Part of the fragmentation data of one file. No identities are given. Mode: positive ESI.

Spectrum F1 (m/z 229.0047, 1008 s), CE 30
ion 84.9596: 3; ion 95.0854: 4; ion 147.1167: 3; ion 151.0391: 3; ion 158.9879: 100; ion 168.9723: 9; ion 182.9986: 7; ion 186.9826: 8; ion 200.9185: 4; ion 201.0098: 12

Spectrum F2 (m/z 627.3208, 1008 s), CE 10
ion 116.8689: 3; ion 180.7993: 3; ion 212.1347: 2; ion 222.7633: 3; ion 224.1929: 3; ion 347.1239: 3; ion 356.0714: 3; ion 380.8043: 4; ion 554.8481: 3; ion 575.2238: 3; ion 627.3207: 100

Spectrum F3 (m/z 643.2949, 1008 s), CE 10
ion 50.0561: 2; ion 56.9953: 1; ion 62.9975: 1; ion 70.0638: 1; ion 197.9146: 2; ion 241.2395: 2; ion 292.8807: 2; ion 333.4043: 2; ion 424.1910: 2; ion 479.1944: 2; ion 563.8566: 2; ion 628.6119: 2; ion 643.2930: 100

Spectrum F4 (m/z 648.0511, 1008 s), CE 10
ion 152.9784: 1; ion 177.9220: 1; ion 230.1985: 1; ion 296.0699: 3; ion 318.0525: 1; ion 353.0089: 1; ion 353.1263: 2; ion 371.1378: 2; ion 503.7644: 1; ion 505.5182: 1; ion 564.6710: 1; ion 648.0513: 100

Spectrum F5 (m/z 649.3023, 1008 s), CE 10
ion 79.0467: 1; ion 131.1513: 1; ion 181.8017: 1; ion 254.8132: 1; ion 324.8326: 1; ion 347.9458: 1; ion 417.7455: 1; ion 518.4166: 1; ion 568.3917: 1; ion 606.3398: 2; ion 649.3015: 100

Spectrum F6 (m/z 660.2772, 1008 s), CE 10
ion 69.8854: 3; ion 154.1592: 3; ion 176.0708: 14; ion 269.8522: 3; ion 300.9177: 3; ion 309.1806: 7; ion 354.9253: 3; ion 372.3897: 3; ion 426.3826: 3; ion 484.2445: 100

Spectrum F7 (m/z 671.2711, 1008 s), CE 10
ion 57.8958: 3; ion 254.9743: 3; ion 269.8533: 3; ion 271.1663: 6; ion 293.1471: 6; ion 302.8243: 4; ion 383.1118: 7; ion 383.1397: 4; ion 401.1128: 16; ion 443.1333: 15; ion 477.2285: 6; ion 485.1445: 12; ion 495.2387: 89; ion 503.1554: 45; ion 520.8438: 3; ion 525.3702: 4; ion 614.6970: 4; ion 671.2714: 100

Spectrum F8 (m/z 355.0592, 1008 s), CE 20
ion 273.0062: 4; ion 291.0165: 100; ion 301.0121: 10; ion 308.9004: 8; ion 314.0326: 79; ion 332.0433: 5

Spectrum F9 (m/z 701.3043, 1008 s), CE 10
ion 237.1028: 47; ion 255.1131: 11; ion 271.1657: 40; ion 431.1458: 100

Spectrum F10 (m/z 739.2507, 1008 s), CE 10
ion 78.9434: 3; ion 117.8560: 3; ion 177.0473: 3; ion 178.2264: 6; ion 237.1035: 5; ion 271.1654: 8; ion 272.1673: 3; ion 350.0931: 3; ion 469.0963: 6; ion 473.7991: 3; ion 485.0645: 31; ion 485.3660: 3; ion 487.0647: 8; ion 487.1035: 5; ion 508.8256: 3; ion 516.1523: 3; ion 563.2173: 45; ion 739.2507: 100

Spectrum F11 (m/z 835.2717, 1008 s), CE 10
ion 377.0917: 15; ion 437.1121: 100; ion 443.1277: 10

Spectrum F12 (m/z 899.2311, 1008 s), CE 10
ion 101.0659: 5; ion 237.1031: 21; ion 238.1066: 6; ion 291.7424: 5; ion 410.0389: 5; ion 430.7244: 5; ion 431.1462: 14; ion 441.9302: 5; ion 453.1254: 6; ion 467.4406: 5; ion 469.0976: 7; ion 567.0237: 5; ion 723.1980: 100; ion 755.2836: 6; ion 764.5917: 5; ion 846.1850: 5; ion 846.3398: 5; ion 879.1854: 6

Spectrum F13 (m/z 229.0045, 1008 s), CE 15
ion 147.1165: 3; ion 158.9879: 17; ion 182.9992: 5; ion 183.1167: 5; ion 186.0240: 5; ion 186.9829: 14; ion 193.1220: 4; ion 201.0096: 100; ion 201.1268: 3; ion 229.0046: 10

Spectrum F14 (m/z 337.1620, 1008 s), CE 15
ion 53.0768: 1; ion 117.0708: 1; ion 178.2272: 2; ion 185.8565: 1; ion 189.0403: 1; ion 235.7928: 1; ion 250.0012: 1; ion 255.9947: 1; ion 258.9179: 1; ion 291.0533: 1; ion 296.0698: 2; ion 301.2170: 1; ion 308.9002: 1; ion 309.0640: 1; ion 316.0422: 1; ion 319.1524: 1; ion 337.1620: 100

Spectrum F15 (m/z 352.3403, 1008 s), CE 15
ion 75.0263: 5; ion 87.1179: 3; ion 91.0576: 4; ion 93.0368: 8; ion 114.0665: 4; ion 119.0890: 4; ion 152.0322: 13; ion 177.0551: 5; ion 309.1791: 4; ion 310.1627: 6; ion 311.1294: 6; ion 311.3137: 9; ion 314.3637: 3; ion 329.1280: 6; ion 329.3244: 100; ion 329.9222: 3; ion 335.0933: 3; ion 352.3403: 69

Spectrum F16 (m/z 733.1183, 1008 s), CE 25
ion 171.0801: 4; ion 261.0499: 21; ion 277.0447: 4; ion 341.0067: 100; ion 359.0186: 5

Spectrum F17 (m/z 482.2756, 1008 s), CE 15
ion 162.8026: 2; ion 203.0711: 3; ion 219.9231: 1; ion 250.1016: 2; ion 256.1662: 2; ion 267.1025: 2; ion 271.2064: 2; ion 275.0193: 4; ion 279.9983: 1; ion 287.2006: 2; ion 288.2039: 7; ion 288.2338: 3; ion 306.1352: 2; ion 306.1898: 2; ion 306.2430: 5; ion 379.1030: 2; ion 447.4525: 1; ion 482.2757: 100

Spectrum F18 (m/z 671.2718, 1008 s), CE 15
ion 71.0886: 6; ion 178.2273: 6; ion 204.2037: 7; ion 266.2150: 6; ion 308.0257: 6; ion 333.0816: 6; ion 369.1334: 16; ion 383.1143: 10; ion 384.3291: 7; ion 401.1123: 33; ion 443.1349: 45; ion 455.7300: 6; ion 477.2281: 22; ion 485.1455: 28; ion 495.2387: 100; ion 503.1552: 36; ion 649.6868: 7; ion 671.2722: 13

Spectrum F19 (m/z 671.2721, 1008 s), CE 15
ion 114.0666: 37; ion 178.2255: 4; ion 237.1026: 9; ion 267.0906: 7; ion 293.1479: 6; ion 327.1236: 5; ion 341.0905: 8; ion 369.1338: 14; ion 383.1146: 13; ion 383.1389: 3; ion 401.1132: 35; ion 443.1344: 38; ion 477.2281: 19; ion 485.1460: 18; ion 495.2386: 100; ion 503.1552: 35; ion 558.2230: 3; ion 671.2726: 22

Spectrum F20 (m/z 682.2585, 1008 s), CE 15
ion 120.9173: 5; ion 178.2271: 10; ion 264.1752: 4; ion 396.8518: 5; ion 439.9326: 4; ion 506.2265: 100; ion 576.0115: 5; ion 647.4861: 5; ion 682.2585: 19

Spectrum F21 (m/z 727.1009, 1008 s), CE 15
ion 76.9654: 4; ion 112.0174: 3; ion 167.9391: 3; ion 178.2274: 9; ion 315.2560: 3; ion 371.0437: 100; ion 389.0538: 11; ion 413.0544: 6; ion 431.0647: 30; ion 441.3958: 3; ion 449.0772: 6; ion 511.0248: 4; ion 513.1222: 5; ion 625.7007: 3; ion 629.1276: 6; ion 668.5940: 3; ion 724.4648: 4; ion 727.1006: 18

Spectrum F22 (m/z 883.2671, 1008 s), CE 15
ion 237.1030: 7; ion 277.0952: 11; ion 453.1279: 100; ion 485.0679: 5; ion 707.2172: 3

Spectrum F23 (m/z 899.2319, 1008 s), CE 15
ion 128.8449: 3; ion 134.0190: 4; ion 189.0872: 7; ion 194.0968: 4; ion 237.1028: 35; ion 260.2903: 3; ion 293.1476: 4; ion 379.2000: 4; ion 423.9855: 4; ion 453.1274: 7; ion 469.0930: 65; ion 487.1042: 36; ion 510.3495: 5; ion 545.0759: 4; ion 598.0366: 4; ion 723.1987: 100; ion 731.6774: 4

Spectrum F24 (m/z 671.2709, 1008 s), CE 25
ion 107.8462: 5; ion 265.1230: 22; ion 267.0908: 100; ion 269.7044: 5; ion 283.1328: 42; ion 301.1426: 6; ion 309.1124: 36; ion 327.1234: 75; ion 341.0906: 24; ion 345.1341: 13; ion 369.1339: 30; ion 383.1137: 69; ion 401.1134: 24; ion 443.1353: 9; ion 477.2271: 26; ion 495.2381: 34; ion 560.0052: 5; ion 566.7491: 5

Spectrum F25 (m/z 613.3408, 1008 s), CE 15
ion 613.3409: 100

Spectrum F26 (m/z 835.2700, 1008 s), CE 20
ion 303.0907: 3; ion 333.1013: 10; ion 377.0911: 100; ion 419.1018: 8; ion 437.1122: 45

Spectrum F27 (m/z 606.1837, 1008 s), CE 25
ion 280.0818: 12; ion 430.1504: 100; ion 606.1832: 6

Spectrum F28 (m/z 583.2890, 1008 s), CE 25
ion 525.2841: 6; ion 583.2890: 100

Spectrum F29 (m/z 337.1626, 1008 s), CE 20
ion 70.9020: 1; ion 161.0603: 2; ion 199.0577: 2; ion 203.7881: 2; ion 227.2571: 2; ion 242.7781: 2; ion 246.1269: 2; ion 287.0269: 1; ion 288.2828: 2; ion 288.8720: 2; ion 296.0813: 2; ion 297.7108: 2; ion 308.9009: 4; ion 319.1544: 15; ion 337.1632: 100

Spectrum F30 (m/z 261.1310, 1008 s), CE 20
ion 261.1312: 100

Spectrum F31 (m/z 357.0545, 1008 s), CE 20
ion 95.0855: 5; ion 135.1168: 7; ion 171.0804: 5; ion 180.1018: 6; ion 181.0863: 25; ion 181.1054: 9; ion 181.1207: 9; ion 181.1335: 5; ion 244.0182: 8; ion 267.0307: 10; ion 272.0427: 8; ion 293.0119: 100; ion 303.0076: 9; ion 311.1310: 5; ion 316.0035: 12; ion 316.0273: 74; ion 334.0141: 14; ion 334.0386: 8

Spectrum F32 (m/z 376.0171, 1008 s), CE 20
ion 171.0808: 5; ion 172.0839: 4; ion 307.0490: 5; ion 327.9520: 3; ion 334.9911: 21; ion 353.0008: 97; ion 371.0115: 100

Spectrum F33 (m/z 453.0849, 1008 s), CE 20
ion 217.0318: 3; ion 235.0415: 8; ion 261.0209: 4; ion 276.1595: 4; ion 277.0525: 14; ion 277.1083: 11; ion 277.1416: 16; ion 277.1630: 6; ion 277.1794: 3; ion 279.0321: 17; ion 301.0533: 5; ion 319.0630: 100; ion 331.9624: 6; ion 348.0355: 5; ion 349.0735: 4; ion 379.0860: 4; ion 393.0633: 3

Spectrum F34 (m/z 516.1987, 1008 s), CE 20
ion 66.0077: 5; ion 303.7236: 5; ion 323.0366: 5; ion 340.1665: 99; ion 394.0848: 5; ion 396.0621: 5; ion 432.0066: 5; ion 455.7453: 5; ion 493.5555: 5; ion 516.1985: 100

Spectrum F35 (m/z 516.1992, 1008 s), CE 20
ion 99.9417: 3; ion 178.2254: 12; ion 232.9935: 4; ion 340.1663: 100; ion 370.8910: 4; ion 396.0608: 4; ion 410.6733: 4; ion 507.9622: 4; ion 516.1989: 88

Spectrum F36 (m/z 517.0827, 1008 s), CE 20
ion 94.9532: 3; ion 162.1123: 6; ion 169.1729: 4; ion 178.2264: 5; ion 219.0410: 3; ion 229.0010: 14; ion 233.0701: 3; ion 269.0677: 5; ion 280.0936: 4; ion 297.0636: 3; ion 324.0665: 3; ion 339.0377: 25; ion 341.0530: 100; ion 357.0481: 6; ion 517.0830: 8

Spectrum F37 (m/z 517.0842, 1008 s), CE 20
ion 178.2265: 4; ion 229.0006: 12; ion 297.0638: 4; ion 339.0371: 21; ion 341.0533: 100; ion 357.0479: 4; ion 359.0639: 3; ion 397.0636: 3; ion 401.0765: 3; ion 431.0851: 4; ion 517.0847: 9

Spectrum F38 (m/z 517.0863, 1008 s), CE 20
ion 229.0009: 9; ion 297.0632: 3; ion 339.0378: 25; ion 341.0536: 100; ion 357.0486: 4; ion 359.0646: 5; ion 360.0648: 3; ion 431.0862: 6; ion 517.0862: 9

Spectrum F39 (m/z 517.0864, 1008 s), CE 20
ion 130.8319: 4; ion 229.0008: 8; ion 318.2677: 3; ion 323.0426: 5; ion 339.0375: 23; ion 341.0536: 100; ion 401.0762: 5; ion 431.0851: 4; ion 434.0305: 3; ion 517.0875: 9

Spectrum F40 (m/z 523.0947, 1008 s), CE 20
ion 171.0806: 4; ion 208.0143: 4; ion 227.0594: 6; ion 245.0697: 36; ion 263.0800: 10; ion 325.0268: 4; ion 347.1002: 3; ion 443.1378: 100; ion 523.0964: 5

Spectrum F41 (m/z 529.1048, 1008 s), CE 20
ion 54.9175: 4; ion 60.8972: 6; ion 67.0679: 5; ion 171.0803: 6; ion 179.9440: 5; ion 195.9391: 5; ion 231.9531: 6; ion 233.0698: 12; ion 276.7356: 5; ion 307.2236: 6; ion 325.8861: 6; ion 353.0995: 6; ion 439.9518: 5; ion 449.1500: 37; ion 462.0362: 5; ion 482.4621: 6; ion 498.0258: 7; ion 529.1044: 100

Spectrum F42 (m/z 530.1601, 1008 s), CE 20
ion 55.9024: 4; ion 63.0561: 2; ion 109.0891: 4; ion 132.0047: 3; ion 146.1335: 3; ion 168.1333: 4; ion 178.2276: 4; ion 244.7479: 4; ion 245.8440: 4; ion 253.0795: 7; ion 295.1085: 3; ion 325.1502: 3; ion 342.3996: 3; ion 439.7554: 4; ion 454.0718: 3; ion 512.1503: 4; ion 523.7857: 3; ion 530.1597: 100

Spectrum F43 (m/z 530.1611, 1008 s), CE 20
ion 64.0735: 2; ion 83.9765: 4; ion 149.1181: 4; ion 153.1602: 2; ion 183.8612: 2; ion 186.2033: 3; ion 236.2975: 3; ion 253.0806: 5; ion 256.1115: 3; ion 354.0864: 4; ion 356.3182: 3; ion 371.3890: 4; ion 377.4619: 3; ion 419.2438: 4; ion 530.1606: 100

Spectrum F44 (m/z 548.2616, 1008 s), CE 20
ion 89.0599: 3; ion 106.8483: 3; ion 124.1137: 3; ion 157.0751: 2; ion 185.8958: 2; ion 267.8892: 3; ion 342.8245: 3; ion 361.1658: 3; ion 372.1882: 4; ion 393.1300: 3; ion 429.4174: 3; ion 471.9720: 3; ion 548.2611: 100

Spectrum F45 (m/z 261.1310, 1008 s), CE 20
ion 261.1311: 100

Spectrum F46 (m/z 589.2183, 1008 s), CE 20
ion 285.1018: 3; ion 341.0922: 5; ion 401.1127: 100; ion 413.1853: 16

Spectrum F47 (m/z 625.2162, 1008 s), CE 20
ion 178.2289: 4; ion 305.1858: 4; ion 333.1007: 10; ion 377.0906: 100; ion 419.1005: 10; ion 437.1115: 47

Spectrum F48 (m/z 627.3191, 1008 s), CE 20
ion 59.9480: 1; ion 98.0553: 1; ion 159.1164: 4; ion 171.0803: 4; ion 187.0762: 3; ion 303.0687: 3; ion 318.3959: 3; ion 386.0095: 3; ion 449.8581: 3; ion 540.0332: 3; ion 627.3193: 100

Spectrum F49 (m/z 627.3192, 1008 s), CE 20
ion 115.0943: 3; ion 159.1167: 7; ion 176.9696: 4; ion 182.8686: 3; ion 197.9568: 3; ion 222.2583: 3; ion 305.8122: 3; ion 377.0918: 3; ion 391.8768: 3; ion 421.8040: 3; ion 431.4326: 3; ion 477.9251: 3; ion 506.4877: 4; ion 518.4111: 3; ion 592.4399: 3; ion 597.8158: 3; ion 622.0433: 3; ion 627.3198: 100

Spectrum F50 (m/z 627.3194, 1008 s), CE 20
ion 78.0936: 4; ion 82.8987: 4; ion 94.9535: 4; ion 99.8613: 3; ion 102.0678: 4; ion 125.9782: 4; ion 171.0805: 6; ion 201.9234: 4; ion 229.2036: 4; ion 264.2631: 3; ion 382.7585: 4; ion 388.8925: 3; ion 434.7448: 3; ion 446.8253: 4; ion 459.0204: 5; ion 487.0836: 5; ion 550.9479: 3; ion 627.3196: 100

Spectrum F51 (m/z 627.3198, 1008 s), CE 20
ion 94.9148: 5; ion 113.1205: 5; ion 159.1169: 7; ion 224.8852: 5; ion 241.9793: 4; ion 253.9772: 5; ion 329.2078: 5; ion 365.8067: 5; ion 400.3023: 4; ion 419.0608: 4; ion 461.3148: 4; ion 478.7165: 3; ion 498.3947: 5; ion 533.4500: 5; ion 582.5834: 4; ion 608.6375: 4; ion 621.5057: 5; ion 627.3212: 100

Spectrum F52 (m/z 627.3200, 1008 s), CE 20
ion 83.8756: 4; ion 98.9074: 3; ion 119.0177: 4; ion 145.1651: 3; ion 358.6937: 2; ion 412.3008: 3; ion 487.0857: 7; ion 496.8404: 4; ion 627.3205: 100

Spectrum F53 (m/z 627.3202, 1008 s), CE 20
ion 53.9311: 2; ion 68.0415: 2; ion 68.9300: 2; ion 75.9357: 1; ion 114.9225: 2; ion 137.0545: 1; ion 159.1166: 2; ion 240.7722: 2; ion 245.1144: 2; ion 266.1171: 2; ion 277.1402: 2; ion 397.8797: 2; ion 475.0202: 2; ion 502.6826: 2; ion 526.6157: 2; ion 534.5037: 2; ion 542.3889: 2; ion 627.3202: 100

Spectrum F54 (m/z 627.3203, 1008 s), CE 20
ion 114.0665: 2; ion 130.1269: 2; ion 159.1168: 3; ion 193.1561: 2; ion 242.0988: 2; ion 272.7798: 2; ion 290.0655: 2; ion 296.3239: 2; ion 306.1908: 2; ion 313.1142: 2; ion 340.7431: 2; ion 349.2607: 2; ion 377.0888: 2; ion 391.4103: 2; ion 419.1037: 2; ion 474.7900: 2; ion 586.0195: 2; ion 627.3202: 100

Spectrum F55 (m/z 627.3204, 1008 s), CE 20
ion 50.9290: 2; ion 53.9652: 1; ion 97.0849: 1; ion 109.0244: 2; ion 153.9630: 2; ion 188.8867: 1; ion 208.8244: 2; ion 253.2499: 2; ion 262.9514: 2; ion 263.8138: 2; ion 344.1275: 2; ion 392.8823: 2; ion 403.8242: 1; ion 462.1032: 2; ion 465.4807: 2; ion 482.3709: 3; ion 603.9344: 3; ion 627.3196: 100

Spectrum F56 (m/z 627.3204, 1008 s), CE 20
ion 67.9880: 1; ion 73.8769: 1; ion 97.8919: 1; ion 100.8604: 1; ion 178.2298: 1; ion 236.8986: 1; ion 258.0549: 1; ion 294.2209: 1; ion 328.7180: 1; ion 419.1154: 1; ion 482.7075: 1; ion 487.0869: 2; ion 535.1600: 1; ion 564.1431: 1; ion 619.6370: 2; ion 627.3200: 100

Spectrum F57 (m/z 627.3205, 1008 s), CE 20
ion 127.8851: 3; ion 194.7903: 2; ion 267.7103: 2; ion 352.3464: 3; ion 362.8889: 2; ion 373.3385: 2; ion 427.4915: 3; ion 490.3198: 2; ion 528.0828: 3; ion 553.5801: 3; ion 588.4796: 2; ion 627.3202: 100

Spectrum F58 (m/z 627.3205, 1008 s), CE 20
ion 52.9605: 2; ion 64.9582: 3; ion 76.8926: 4; ion 80.0932: 2; ion 91.0131: 2; ion 117.8716: 2; ion 171.0809: 5; ion 174.8267: 3; ion 178.2296: 5; ion 193.8783: 4; ion 214.7540: 4; ion 257.8861: 3; ion 310.3445: 4; ion 401.9544: 5; ion 472.0744: 4; ion 487.0850: 6; ion 519.1570: 4; ion 627.3197: 100

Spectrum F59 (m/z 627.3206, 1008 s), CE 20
ion 89.9637: 2; ion 111.0489: 2; ion 114.8383: 2; ion 159.1163: 5; ion 171.9639: 3; ion 175.8764: 2; ion 176.9689: 3; ion 204.8587: 2; ion 343.9693: 2; ion 369.7550: 3; ion 370.0204: 2; ion 389.0568: 2; ion 402.7548: 2; ion 424.8744: 2; ion 447.1286: 3; ion 587.1578: 2; ion 615.3934: 2; ion 627.3197: 100

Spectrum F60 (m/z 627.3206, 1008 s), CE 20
ion 137.9265: 6; ion 155.1970: 7; ion 171.0807: 7; ion 183.1299: 7; ion 216.9938: 5; ion 227.9545: 6; ion 265.2379: 6; ion 366.2752: 3; ion 419.7946: 6; ion 422.1900: 6; ion 432.7422: 6; ion 594.2700: 6; ion 627.3208: 100

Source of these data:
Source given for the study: Homo sapiens
Study: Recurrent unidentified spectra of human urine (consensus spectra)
